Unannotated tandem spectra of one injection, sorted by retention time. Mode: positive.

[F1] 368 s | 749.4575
749.4503 | 100; 747.4729 | 47; 746.9716 | 59; 746.4390 | 3; 738.9610 | 3; 738.4623 | 4; 291.2312 | 5; 247.2047 | 4; 243.1512 | 3; 221.1377 | 7; 199.1256 | 3; 177.1107 | 10; 133.0855 | 14; 89.0583 | 9.

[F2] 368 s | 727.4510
725.4617 | 71; 724.9574 | 100; 716.9477 | 7; 716.4451 | 8; 291.2312 | 12; 265.1654 | 9; 247.2056 | 12; 243.1517 | 8; 221.1392 | 13; 177.1109 | 25; 133.0847 | 40; 131.0687 | 8; 89.0580 | 30; 87.0427 | 13.

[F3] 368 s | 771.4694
771.4629 | 100; 769.4873 | 42; 768.9824 | 51; 760.9760 | 3; 760.4702 | 3; 291.2322 | 5; 247.2057 | 5; 221.1368 | 4; 199.1254 | 3; 177.1113 | 5; 144.0766 | 4; 133.0846 | 15; 121.0640 | 3; 89.0580 | 9.

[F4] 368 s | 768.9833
768.9852 | 100; 767.0081 | 22; 766.5059 | 27; 760.4726 | 7; 451.2276 | 8; 407.2042 | 6; 291.2312 | 15; 247.2048 | 20; 221.1375 | 7; 177.1126 | 21; 166.0914 | 9; 133.0847 | 33; 121.0625 | 6; 89.0584 | 34.

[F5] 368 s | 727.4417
727.4369 | 100; 725.4594 | 39; 724.9580 | 54; 724.4274 | 3; 716.9443 | 4; 716.4468 | 4; 291.2314 | 5; 265.1639 | 4; 247.2054 | 4; 243.1505 | 3; 221.1382 | 5; 177.1114 | 8; 133.0846 | 11; 89.0579 | 9.

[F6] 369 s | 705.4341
703.4456 | 73; 702.9447 | 100; 702.4152 | 10; 694.9362 | 10; 694.4358 | 13; 365.1359 | 24; 291.2326 | 18; 247.2056 | 14; 221.1374 | 16; 199.1251 | 10; 177.1114 | 26; 133.0846 | 39; 121.0627 | 10; 89.0581 | 33.

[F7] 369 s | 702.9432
702.9452 | 100; 700.9675 | 14; 700.4653 | 22; 694.9366 | 8; 694.4308 | 9; 365.1353 | 10; 291.2308 | 16; 265.1638 | 7; 247.2049 | 13; 221.1376 | 13; 177.1109 | 21; 133.0848 | 35; 121.0632 | 9; 89.0581 | 33.

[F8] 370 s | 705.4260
705.4222 | 100; 703.4459 | 34; 702.9432 | 46; 702.4057 | 3; 694.9300 | 4; 694.4310 | 6; 365.1347 | 7; 291.2304 | 5; 247.2047 | 3; 221.1375 | 4; 199.1245 | 3; 177.1111 | 7; 133.0848 | 12; 89.0584 | 10.

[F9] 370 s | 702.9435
702.9458 | 100; 700.9672 | 19; 700.4675 | 26; 694.9344 | 8; 694.4277 | 10; 691.9656 | 8; 365.1360 | 11; 291.2316 | 13; 247.2057 | 15; 221.1362 | 8; 177.1101 | 19; 133.0848 | 30; 121.0636 | 10; 89.0586 | 24.

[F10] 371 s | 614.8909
614.8932 | 100; 612.9182 | 11; 612.4189 | 10; 606.8815 | 17; 606.3784 | 26; 603.8989 | 8; 291.2313 | 19; 247.2061 | 14; 221.1383 | 12; 177.1118 | 28; 133.0849 | 39; 121.0636 | 8; 89.0584 | 35; 85.0997 | 8.

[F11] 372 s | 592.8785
592.8798 | 100; 590.9057 | 9; 590.4011 | 13; 584.8699 | 20; 584.3655 | 26; 521.2975 | 13; 291.2316 | 12; 247.2060 | 11; 221.1371 | 13; 199.1247 | 9; 177.1115 | 22; 133.0847 | 34; 121.0641 | 9; 89.0583 | 27.

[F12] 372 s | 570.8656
570.8640 | 100; 569.2241 | 17; 568.2242 | 70; 567.2164 | 22; 562.8561 | 30; 562.3489 | 40; 499.2762 | 20; 291.2315 | 28; 247.2057 | 22; 221.1387 | 16; 177.1107 | 31; 133.0851 | 64; 121.0637 | 20; 89.0580 | 62.

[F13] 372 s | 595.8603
595.8603 | 100; 593.8800 | 9; 593.3803 | 24; 592.8796 | 32; 584.8692 | 8; 584.3636 | 8; 291.2319 | 6; 247.2034 | 7; 221.1379 | 7; 199.1276 | 6; 177.1105 | 13; 133.0853 | 19; 89.0581 | 12; 85.0993 | 6.

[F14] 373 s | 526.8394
526.8351 | 83; 518.8260 | 32; 518.3288 | 47; 455.2560 | 29; 291.2305 | 53; 247.2054 | 37; 177.1118 | 58; 166.0906 | 29; 165.0896 | 28; 133.0848 | 82; 127.1470 | 40; 121.0631 | 43; 89.0579 | 100; 85.0998 | 43.

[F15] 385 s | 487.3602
487.3602 | 100; 485.3438 | 14; 468.3694 | 1; 467.3741 | 1; 395.2317 | 1; 291.2527 | 1; 219.1802 | 1; 188.1001 | 2; 177.1059 | 2; 166.0780 | 1; 146.0989 | 1; 133.0855 | 1; 121.0625 | 1; 85.0993 | 3.

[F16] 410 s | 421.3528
421.3503 | 81; 315.2868 | 7; 240.1517 | 11; 239.1492 | 100; 221.1390 | 6; 198.9968 | 5; 183.2088 | 7; 180.9911 | 6; 177.1103 | 24; 151.0965 | 7; 133.0849 | 65; 99.1134 | 6; 89.0579 | 64; 85.1002 | 6.

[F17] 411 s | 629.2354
629.2341 | 100; 611.4717 | 4; 507.2140 | 2; 507.1902 | 3; 410.1297 | 2; 409.1241 | 9; 338.1165 | 2; 337.1079 | 4; 325.1987 | 12; 312.2568 | 3; 261.1084 | 9; 163.0763 | 3; 149.0616 | 3; 133.0839 | 6.

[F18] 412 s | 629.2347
629.2346 | 100; 627.4089 | 2; 612.4790 | 2; 611.4722 | 2; 508.1961 | 4; 507.2018 | 4; 410.1290 | 3; 409.1244 | 15; 338.1115 | 2; 325.1980 | 10; 262.1107 | 3; 261.1083 | 14; 149.0605 | 3; 133.0851 | 2.

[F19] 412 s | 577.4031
575.4132 | 100; 398.3506 | 6; 397.3458 | 22.

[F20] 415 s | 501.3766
501.3758 | 100; 499.3728 | 41; 499.3202 | 4; 498.3629 | 4; 498.2736 | 2; 456.2048 | 1; 448.3716 | 1; 441.3144 | 2; 410.2696 | 1; 400.2674 | 1; 273.2448 | 2; 146.0944 | 1; 119.0799 | 1; 95.0919 | 2.

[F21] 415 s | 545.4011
545.4019 | 100; 543.3588 | 3; 543.3252 | 3; 542.4056 | 2; 465.3277 | 2; 404.2346 | 2; 337.1095 | 2; 330.2444 | 2; 297.1797 | 4; 245.2282 | 2; 245.1358 | 2; 233.1771 | 2; 229.0665 | 2; 227.1322 | 2.

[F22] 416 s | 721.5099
721.5090 | 100; 719.4324 | 2; 719.3885 | 3; 718.5466 | 2; 717.5680 | 2; 710.4390 | 2; 548.5444 | 2; 365.1340 | 3; 338.1147 | 3; 337.1051 | 2; 191.1018 | 2; 133.0843 | 2; 115.0702 | 2; 89.0584 | 2.

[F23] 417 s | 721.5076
721.5078 | 100; 719.5039 | 3; 719.4401 | 4; 718.5488 | 2; 718.4720 | 2; 717.5244 | 2; 702.4643 | 2; 508.8039 | 2; 407.1792 | 3; 366.1438 | 2; 365.1340 | 3; 325.1982 | 2; 257.2009 | 2; 184.0722 | 2.

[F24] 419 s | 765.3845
763.5219 | 2; 763.4727 | 6; 453.2853 | 4; 452.2706 | 29; 451.2650 | 100; 450.9693 | 2; 338.1028 | 6; 337.1045 | 31; 135.1132 | 2.

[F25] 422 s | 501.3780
501.3749 | 100; 499.3751 | 24; 498.3676 | 2; 481.3799 | 1; 475.5018 | 1; 458.3046 | 1; 441.3273 | 1; 398.3560 | 1; 375.2789 | 1; 371.2920 | 1; 295.2117 | 1; 155.0095 | 1; 133.0824 | 1; 100.1216 | 1.

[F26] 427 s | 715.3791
713.4117 | 3; 616.4135 | 3; 401.2653 | 11; 339.1155 | 4; 338.1061 | 21; 337.1039 | 100.

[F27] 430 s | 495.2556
495.2554 | 100; 493.3188 | 10; 492.3096 | 3; 479.3958 | 8; 465.3761 | 3; 439.2008 | 7; 383.1366 | 2; 363.1706 | 3; 283.1719 | 4; 177.1087 | 4; 155.1054 | 3; 133.0819 | 2; 125.1402 | 2; 89.0578 | 5.

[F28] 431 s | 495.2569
495.2565 | 100; 493.3577 | 9; 493.3197 | 14; 492.3357 | 5; 441.2061 | 6; 440.1932 | 3; 439.1875 | 8; 415.3527 | 3; 283.1696 | 5; 223.0358 | 3; 184.1228 | 3; 177.1205 | 3; 155.1107 | 3; 87.0398 | 4.

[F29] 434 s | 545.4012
545.4042 | 100; 543.3935 | 4; 543.3519 | 3; 542.4031 | 2; 337.0918 | 2; 325.2029 | 2; 256.2763 | 1; 227.1542 | 1; 183.1085 | 1; 179.1394 | 1; 133.0837 | 1; 131.0885 | 1; 122.0434 | 1; 95.0825 | 2.

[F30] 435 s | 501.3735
501.3759 | 100; 499.3747 | 26; 499.2947 | 1; 499.1302 | 2; 498.3665 | 2; 498.2704 | 3; 484.4035 | 1; 483.3549 | 1; 481.3676 | 2; 473.0121 | 1; 427.2412 | 1; 402.9447 | 1; 259.0990 | 1; 149.0891 | 1.

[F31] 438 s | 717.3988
715.4541 | 3; 404.2906 | 3; 403.2825 | 13; 339.1122 | 4; 338.1076 | 15; 337.1044 | 100.

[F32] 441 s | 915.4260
789.9866 | 3; 603.3192 | 6; 602.3160 | 33; 601.3112 | 100; 601.2037 | 2; 545.2444 | 5; 527.2359 | 7; 499.2408 | 2; 471.1818 | 2; 315.0970 | 12; 259.0316 | 5; 179.0673 | 4.

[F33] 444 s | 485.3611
485.3640 | 100; 483.3788 | 79; 483.3171 | 11; 466.3865 | 4; 427.3142 | 4; 404.2256 | 3; 370.0623 | 3; 342.1851 | 4; 303.2246 | 4; 303.0511 | 3; 301.2210 | 4; 213.1509 | 4; 154.0820 | 4; 123.1182 | 4.

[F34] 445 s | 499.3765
499.3773 | 100; 497.3586 | 24; 497.2877 | 5; 496.5733 | 11; 496.3431 | 3; 481.3607 | 8; 439.3055 | 3; 383.2775 | 3; 381.2704 | 5; 343.2566 | 3; 339.3050 | 3; 331.2226 | 10; 193.1190 | 4; 151.1101 | 3.

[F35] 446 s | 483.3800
483.3773 | 100; 481.5489 | 12; 481.3621 | 22; 481.2607 | 8; 480.5504 | 17; 465.2991 | 4; 426.2941 | 4; 419.1091 | 3; 407.3277 | 4; 338.8857 | 4; 288.1977 | 4; 156.1047 | 6; 138.0920 | 8; 81.0702 | 3.

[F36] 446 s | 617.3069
617.3070 | 100; 615.4564 | 11; 615.3708 | 3; 614.4401 | 3; 614.4010 | 3; 613.9203 | 3; 599.4253 | 3; 561.2381 | 3; 317.1700 | 2; 316.0956 | 3; 315.0935 | 7; 269.1365 | 6; 259.0348 | 4; 179.0691 | 5.

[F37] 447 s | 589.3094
589.3094 | 100; 587.4352 | 14; 586.3562 | 13; 571.4147 | 13; 533.2522 | 13; 397.2206 | 15; 233.1714 | 19; 233.0935 | 13; 195.1460 | 12; 175.1331 | 26; 171.0271 | 13; 166.1241 | 13; 117.0896 | 43; 108.0848 | 21.

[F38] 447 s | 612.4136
612.4116 | 100; 610.4636 | 7; 609.9280 | 5; 609.3949 | 8; 595.3146 | 12; 389.1723 | 6; 315.0960 | 8; 259.0279 | 6; 251.1188 | 5; 244.1683 | 5; 215.1467 | 5; 175.1358 | 6; 117.0886 | 9; 99.0042 | 7.

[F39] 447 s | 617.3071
617.3044 | 100; 615.4411 | 15; 614.4143 | 6; 613.9213 | 4; 599.4151 | 3; 562.2421 | 2; 543.2426 | 3; 401.2914 | 3; 389.1779 | 4; 337.1007 | 3; 317.1680 | 6; 315.0964 | 5; 269.1333 | 6; 259.0361 | 2.

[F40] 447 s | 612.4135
612.4151 | 100; 610.4159 | 5; 609.9383 | 7; 609.4075 | 6; 609.3352 | 7; 595.3334 | 5; 389.1728 | 5; 287.1102 | 3; 244.1718 | 8; 209.0602 | 5; 186.1227 | 5; 175.1310 | 4; 117.0899 | 9; 81.0292 | 7.

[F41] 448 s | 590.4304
588.4341 | 16; 587.4349 | 21; 587.3481 | 21; 571.4269 | 21; 428.3792 | 14; 411.3604 | 15; 273.2245 | 14; 204.1538 | 27; 175.1312 | 34; 163.0525 | 24; 137.1060 | 25; 117.0915 | 100; 108.0851 | 27; 87.0417 | 33.

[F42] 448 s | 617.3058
617.3065 | 100; 615.4553 | 12; 615.4105 | 9; 614.4500 | 4; 613.9119 | 4; 561.2397 | 6; 543.2322 | 5; 391.1834 | 4; 389.1708 | 8; 331.0874 | 5; 317.1722 | 6; 315.0960 | 13; 269.1371 | 9; 179.0641 | 9.

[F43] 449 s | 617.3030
617.3060 | 100; 615.4498 | 12; 614.4966 | 4; 614.4200 | 4; 543.2413 | 6; 515.2357 | 5; 389.1744 | 8; 319.1900 | 4; 315.0970 | 11; 275.0253 | 8; 269.1391 | 8; 259.0286 | 3; 220.1404 | 4; 179.0663 | 3.

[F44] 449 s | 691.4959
691.4954 | 100; 689.5016 | 4; 689.4550 | 8; 689.4083 | 5; 689.3389 | 4; 688.5292 | 5; 688.4532 | 4; 686.4386 | 3; 620.3126 | 3; 573.4003 | 3; 493.3707 | 3; 479.5684 | 3; 337.1035 | 11; 184.0697 | 4.

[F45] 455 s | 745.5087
745.5085 | 100; 743.5033 | 3; 743.4531 | 3; 742.5249 | 5; 742.4832 | 3; 731.5074 | 3; 433.2388 | 3; 431.2349 | 4; 365.1502 | 3; 337.0955 | 5; 310.2799 | 5; 309.2777 | 6; 184.0695 | 3; 133.0858 | 4.

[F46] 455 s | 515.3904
515.3903 | 100; 513.3616 | 12; 512.2973 | 3; 499.3758 | 2; 477.3298 | 3; 475.3094 | 2; 441.3740 | 2; 381.2868 | 2; 319.2702 | 2; 313.2588 | 2; 297.1824 | 2; 185.1543 | 2; 169.0981 | 2; 145.0988 | 3.

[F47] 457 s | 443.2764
443.2797 | 100; 441.3631 | 24; 441.2929 | 9; 427.3596 | 17; 425.3824 | 27; 305.2881 | 11; 215.1753 | 8; 205.1415 | 7; 203.1802 | 9; 137.1201 | 7; 121.0978 | 11; 109.0986 | 10; 108.0906 | 7; 95.0866 | 8.

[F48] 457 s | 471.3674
471.3666 | 100; 469.3445 | 13; 468.3451 | 4; 453.3409 | 5; 423.3236 | 3; 411.3244 | 3; 405.2731 | 3; 365.2816 | 3; 331.1660 | 3; 277.1890 | 4; 167.1441 | 5; 149.0980 | 5; 133.0933 | 3; 105.0663 | 3.

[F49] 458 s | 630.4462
627.4225 | 18; 619.8973 | 43; 619.3967 | 55; 505.3344 | 16; 447.2942 | 21; 443.3415 | 16; 349.2647 | 16; 291.2216 | 23; 273.1880 | 27; 244.1654 | 39; 233.1721 | 18; 186.1226 | 31; 175.1302 | 19; 117.0897 | 100.

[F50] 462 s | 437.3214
437.3237 | 100; 435.3450 | 3; 435.2628 | 6; 421.3423 | 4; 419.3569 | 4; 418.3174 | 4; 312.2653 | 6; 311.2686 | 6; 269.8153 | 4; 266.9250 | 4; 225.1657 | 4; 189.1640 | 8; 155.1250 | 4; 79.0519 | 6.

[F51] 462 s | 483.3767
483.3788 | 100; 481.5474 | 2; 481.3605 | 24; 481.2908 | 2; 481.2453 | 2; 481.1973 | 1; 480.5465 | 2; 480.3565 | 1; 189.1126 | 2; 171.1046 | 1; 125.0941 | 2; 117.0698 | 1; 97.0991 | 2; 85.1003 | 1.

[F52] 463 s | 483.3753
483.3780 | 100; 481.5508 | 1; 481.3621 | 23; 481.2521 | 1; 480.5474 | 3; 480.5029 | 1; 271.1616 | 1; 189.1085 | 2; 133.0862 | 1; 125.0929 | 2; 107.0851 | 2; 101.0570 | 1; 97.0994 | 3; 95.0840 | 1.

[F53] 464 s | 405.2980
405.2983 | 100; 403.3190 | 9; 323.2545 | 7; 267.1042 | 7; 257.1606 | 7; 229.1431 | 6; 214.1652 | 6; 206.0825 | 6; 163.0780 | 6; 147.0865 | 10; 113.1327 | 6; 109.0977 | 7; 99.0450 | 6; 91.0771 | 7.

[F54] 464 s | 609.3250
609.3265 | 100; 607.3881 | 12; 607.3363 | 9; 598.8814 | 11; 597.8868 | 8; 597.3804 | 12; 577.3931 | 13; 553.2676 | 9; 411.1562 | 9; 407.2120 | 8; 367.1151 | 8; 326.3031 | 9; 277.1658 | 10; 108.0824 | 8.

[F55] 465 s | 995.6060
995.6005 | 100; 993.6517 | 5; 991.6013 | 5; 875.0685 | 3; 807.9039 | 3; 796.0182 | 3; 763.4649 | 3; 702.4709 | 3; 591.2803 | 3; 551.3159 | 6; 478.1156 | 4; 459.2135 | 3; 417.4365 | 3; 342.2826 | 3.

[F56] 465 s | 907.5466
907.5503 | 100; 905.5408 | 3; 903.6423 | 4; 898.5328 | 3; 593.3473 | 4; 592.3350 | 2; 515.3681 | 3; 483.3745 | 3; 291.1866 | 3; 269.1546 | 3; 175.0957 | 3; 145.0791 | 3; 141.0712 | 2; 133.0845 | 3.

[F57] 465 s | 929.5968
929.5913 | 100; 927.5977 | 9; 926.5923 | 6; 908.6022 | 8; 577.3915 | 8; 533.3640 | 15; 489.3380 | 8; 483.3763 | 7; 471.3523 | 8; 445.3128 | 7; 411.1484 | 15; 367.1107 | 13; 357.2625 | 8; 331.1743 | 11.

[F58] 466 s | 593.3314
593.3286 | 100; 591.5945 | 5; 591.4523 | 7; 591.3777 | 9; 591.3301 | 12; 590.4434 | 9; 590.3927 | 7; 555.4526 | 6; 549.3423 | 4; 538.2750 | 9; 537.2642 | 11; 267.2057 | 5; 163.1476 | 6; 122.0300 | 4.

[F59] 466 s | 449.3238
449.3248 | 100; 447.3229 | 6; 447.2852 | 10; 441.8747 | 3; 413.3386 | 5; 371.3294 | 3; 337.0619 | 4; 261.1096 | 4; 257.1879 | 4; 215.1797 | 3; 208.1007 | 3; 177.0986 | 4; 123.1197 | 4; 117.0940 | 4.

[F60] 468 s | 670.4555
670.4552 | 100; 668.4818 | 16; 667.9985 | 10; 667.5087 | 29; 667.4557 | 13; 660.4683 | 6; 648.4263 | 6; 374.8599 | 6; 366.1387 | 6; 365.1331 | 21; 333.7306 | 6; 325.2016 | 19; 215.1413 | 6; 117.0901 | 16.

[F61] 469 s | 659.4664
657.4816 | 24; 656.4766 | 20; 273.1825 | 18; 255.1593 | 16; 244.1608 | 27; 233.1740 | 36; 215.1444 | 43; 186.1226 | 36; 175.1326 | 36; 157.1091 | 28; 117.0895 | 100; 101.0952 | 22; 99.0816 | 21; 81.0285 | 16.

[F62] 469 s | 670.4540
670.4583 | 100; 668.5137 | 10; 668.4047 | 4; 667.9710 | 6; 667.5074 | 14; 667.4454 | 5; 366.1361 | 4; 365.1358 | 5; 325.1973 | 5; 302.2053 | 4; 291.2176 | 4; 215.1474 | 4; 117.0878 | 4; 111.0815 | 4.

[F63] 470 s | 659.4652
657.4758 | 15; 563.3703 | 15; 302.2060 | 15; 273.1857 | 25; 244.1624 | 37; 233.1725 | 45; 215.1405 | 25; 186.1227 | 37; 175.1324 | 45; 157.1021 | 23; 117.0894 | 100; 115.0736 | 15; 101.0947 | 13; 81.0288 | 19.

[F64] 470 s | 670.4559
670.4573 | 100; 668.5150 | 12; 668.4786 | 15; 667.9787 | 12; 667.5067 | 12; 667.4521 | 5; 667.3817 | 5; 663.9237 | 4; 325.2031 | 6; 244.1641 | 6; 215.1437 | 8; 186.1271 | 5; 175.1333 | 6; 117.0926 | 10.

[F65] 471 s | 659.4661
657.4442 | 15; 656.4467 | 19; 621.4187 | 17; 505.3365 | 23; 447.2841 | 25; 331.2130 | 15; 244.1660 | 15; 233.1737 | 34; 215.1464 | 32; 186.1261 | 25; 175.1317 | 36; 117.0893 | 100; 115.0761 | 20; 101.0956 | 15.

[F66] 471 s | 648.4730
645.4561 | 14; 338.1044 | 12; 337.1057 | 100; 291.2211 | 7; 262.1914 | 9; 233.1715 | 28; 204.1500 | 21; 175.1324 | 68; 157.1226 | 12; 137.1046 | 26; 117.0898 | 52; 108.0844 | 15; 99.0794 | 10; 87.0417 | 13.

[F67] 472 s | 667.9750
667.9712 | 28; 666.4363 | 61; 665.4377 | 100; 659.4657 | 19; 401.2820 | 12; 357.2664 | 16; 325.1992 | 12; 302.2084 | 13; 273.1822 | 18; 215.1481 | 22; 186.1209 | 38; 175.1304 | 43; 117.0890 | 27; 81.0277 | 12.

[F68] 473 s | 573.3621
571.4012 | 10; 571.3489 | 11; 499.2837 | 20; 443.2311 | 28; 370.1593 | 12; 369.1488 | 30; 313.0917 | 49; 258.0322 | 12; 257.0288 | 100; 239.0173 | 22; 211.0226 | 24; 183.0277 | 34; 165.0186 | 47; 149.0599 | 11.

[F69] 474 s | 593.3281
593.3308 | 100; 591.4464 | 5; 591.3917 | 16; 576.4558 | 7; 574.4706 | 6; 539.2836 | 6; 537.2595 | 10; 463.2023 | 5; 313.0937 | 5; 310.2911 | 6; 279.2228 | 6; 257.0228 | 7; 165.0175 | 6; 109.1007 | 6.

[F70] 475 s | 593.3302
593.3298 | 100; 591.4132 | 15; 590.8980 | 14; 575.4615 | 26; 557.4531 | 13; 539.4589 | 15; 538.2715 | 13; 537.2637 | 17; 481.2011 | 13; 310.3101 | 19; 280.2422 | 19; 279.2283 | 17; 279.1985 | 14; 257.0248 | 24.

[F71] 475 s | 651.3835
649.4346 | 39; 578.3245 | 23; 577.3093 | 30; 338.1056 | 30; 337.1031 | 98; 296.9978 | 25; 278.9884 | 100; 207.0052 | 43; 204.9930 | 27; 188.9931 | 22; 175.1339 | 22; 160.9983 | 24; 117.0932 | 22; 115.0764 | 24.

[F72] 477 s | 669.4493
669.4546 | 100; 667.5178 | 19; 667.4690 | 25; 666.9755 | 16; 666.4914 | 8; 666.4396 | 40; 525.5069 | 8; 407.2070 | 10; 365.1356 | 10; 357.2555 | 18; 313.2692 | 8; 311.2955 | 11; 175.1406 | 9; 81.0289 | 8.

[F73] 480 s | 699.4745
699.4788 | 100; 697.4882 | 10; 696.9958 | 10; 692.4258 | 3; 689.9846 | 3; 302.2041 | 7; 244.1617 | 6; 233.1710 | 5; 215.1417 | 9; 186.1289 | 7; 175.1313 | 10; 157.1213 | 3; 157.1016 | 3; 117.0896 | 7.

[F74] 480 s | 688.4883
497.2648 | 19; 389.2653 | 21; 349.2616 | 34; 328.7498 | 17; 273.1882 | 42; 270.7112 | 19; 244.1685 | 66; 233.1718 | 35; 215.1500 | 51; 186.1254 | 59; 175.1325 | 33; 117.0895 | 100; 115.0731 | 19; 81.0309 | 20.

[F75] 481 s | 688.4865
688.4839 | 21; 679.4675 | 25; 447.2857 | 22; 389.2510 | 30; 273.1861 | 40; 244.1663 | 36; 233.1773 | 24; 215.1464 | 44; 186.1225 | 40; 175.1311 | 35; 157.1022 | 31; 117.0900 | 100; 99.0788 | 39; 81.0309 | 20.

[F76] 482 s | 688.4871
685.4681 | 19; 679.4882 | 20; 563.3785 | 23; 505.3230 | 29; 447.2774 | 25; 389.2494 | 25; 273.1868 | 48; 244.1670 | 26; 233.1752 | 40; 215.1432 | 37; 186.1240 | 32; 175.1321 | 47; 117.0897 | 100; 99.0788 | 23.

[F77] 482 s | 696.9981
697.0019 | 100; 694.4557 | 28; 680.4549 | 29; 447.2904 | 36; 302.7138 | 25; 273.1866 | 51; 244.1645 | 98; 215.1436 | 44; 186.1240 | 41; 175.1314 | 46; 125.0950 | 29; 117.0894 | 28; 101.0955 | 26; 99.0773 | 46.

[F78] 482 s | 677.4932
365.1319 | 98; 337.1046 | 41; 291.2144 | 41; 262.1919 | 41; 233.1767 | 89; 204.1522 | 42; 175.1326 | 100; 166.1299 | 42; 146.1142 | 33; 137.1064 | 42; 117.0904 | 77; 108.0838 | 27; 101.0954 | 38; 87.0410 | 27.

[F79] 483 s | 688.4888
688.4897 | 22; 685.4886 | 21; 530.4894 | 18; 447.2899 | 33; 273.1851 | 38; 244.1693 | 36; 233.1729 | 25; 215.1463 | 51; 186.1249 | 33; 175.1331 | 45; 117.0891 | 100; 115.0736 | 30; 101.0947 | 26; 99.0796 | 19.

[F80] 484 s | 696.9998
696.9966 | 100; 695.4447 | 59; 688.4911 | 64; 505.3385 | 52; 389.2660 | 46; 311.2972 | 50; 273.1873 | 66; 244.1659 | 33; 233.1759 | 54; 186.1220 | 41; 175.1299 | 37; 157.1045 | 45; 117.0905 | 47; 99.0779 | 51.

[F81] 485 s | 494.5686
494.5651 | 100; 492.5403 | 3; 491.3337 | 1; 373.3146 | 1; 351.1927 | 1; 330.7053 | 2; 249.1542 | 2; 242.2950 | 1; 219.1064 | 1; 165.1242 | 1; 159.1190 | 2; 129.0578 | 1; 89.0600 | 1; 81.0694 | 2.

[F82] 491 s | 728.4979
728.4984 | 100; 726.5217 | 15; 726.0184 | 18; 725.5155 | 6; 725.4767 | 5; 725.4148 | 4; 724.4863 | 4; 563.3768 | 5; 389.2476 | 7; 298.3112 | 5; 244.1643 | 4; 186.1246 | 6; 175.1317 | 4; 117.0895 | 8.

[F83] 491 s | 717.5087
715.5032 | 29; 715.4837 | 26; 505.3358 | 26; 389.2554 | 22; 291.2202 | 23; 273.1815 | 29; 244.1658 | 20; 233.1751 | 52; 215.1460 | 43; 186.1256 | 52; 175.1323 | 54; 117.0879 | 100; 101.0973 | 28; 99.0793 | 19.

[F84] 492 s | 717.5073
717.5008 | 37; 505.3350 | 35; 389.2555 | 37; 331.2336 | 40; 244.1667 | 48; 233.1745 | 69; 215.1454 | 64; 186.1212 | 44; 175.1332 | 94; 117.0895 | 100; 115.0762 | 31; 101.0941 | 37; 99.0788 | 32; 81.0286 | 33.

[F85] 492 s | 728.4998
728.4977 | 100; 726.5201 | 11; 726.0156 | 13; 725.4337 | 4; 725.3946 | 3; 724.9648 | 5; 717.5198 | 5; 563.3752 | 3; 331.2260 | 3; 273.1858 | 3; 244.1711 | 5; 186.1228 | 6; 175.1320 | 6; 117.0896 | 10.

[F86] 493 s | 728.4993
728.4960 | 100; 726.5240 | 10; 726.4796 | 5; 726.1631 | 3; 726.0238 | 14; 725.4680 | 3; 717.5125 | 4; 570.5089 | 4; 447.2902 | 3; 302.2044 | 3; 244.1673 | 5; 186.1203 | 3; 175.1335 | 3; 117.0910 | 6.

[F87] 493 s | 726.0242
726.0190 | 100; 724.4777 | 85; 724.3889 | 45; 723.4805 | 35; 723.3865 | 88; 621.4120 | 29; 621.3220 | 30; 291.2187 | 29; 273.1871 | 36; 244.1656 | 42; 215.1446 | 38; 175.1318 | 46; 117.0905 | 82; 99.0789 | 35.

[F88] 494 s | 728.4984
728.4992 | 100; 726.5244 | 12; 726.0194 | 18; 724.9575 | 4; 679.4623 | 4; 570.5072 | 4; 563.3762 | 5; 447.2890 | 4; 389.2455 | 3; 273.1894 | 4; 244.1660 | 6; 233.1744 | 5; 215.1434 | 3; 117.0897 | 7.

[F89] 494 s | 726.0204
726.0234 | 90; 724.4645 | 68; 724.3979 | 69; 723.5915 | 26; 723.5453 | 31; 723.4818 | 28; 723.3921 | 100; 505.3425 | 26; 389.2555 | 33; 244.1624 | 33; 215.1427 | 27; 186.1234 | 26; 175.1329 | 44; 117.0901 | 81.

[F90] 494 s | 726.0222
726.0204 | 88; 724.4662 | 31; 724.4044 | 39; 723.5371 | 19; 723.4892 | 25; 723.3944 | 100; 722.5791 | 27; 718.0091 | 21; 717.5085 | 16; 273.1862 | 39; 244.1643 | 17; 186.1247 | 19; 117.0889 | 44; 115.0748 | 15.

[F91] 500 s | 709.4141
709.4123 | 100; 707.4685 | 4; 707.3962 | 41; 653.3500 | 6; 652.3347 | 2; 651.3272 | 2; 597.2957 | 2; 579.2809 | 3; 577.2694 | 2; 366.1414 | 2; 365.1313 | 5; 338.1071 | 2; 337.1022 | 14; 117.0910 | 2.

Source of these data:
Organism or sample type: Homo sapiens
Mass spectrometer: maXis
Study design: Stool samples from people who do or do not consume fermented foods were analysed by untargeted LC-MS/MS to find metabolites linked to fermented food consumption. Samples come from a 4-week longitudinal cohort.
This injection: material: feces
Study: Danone fermentation study
Repository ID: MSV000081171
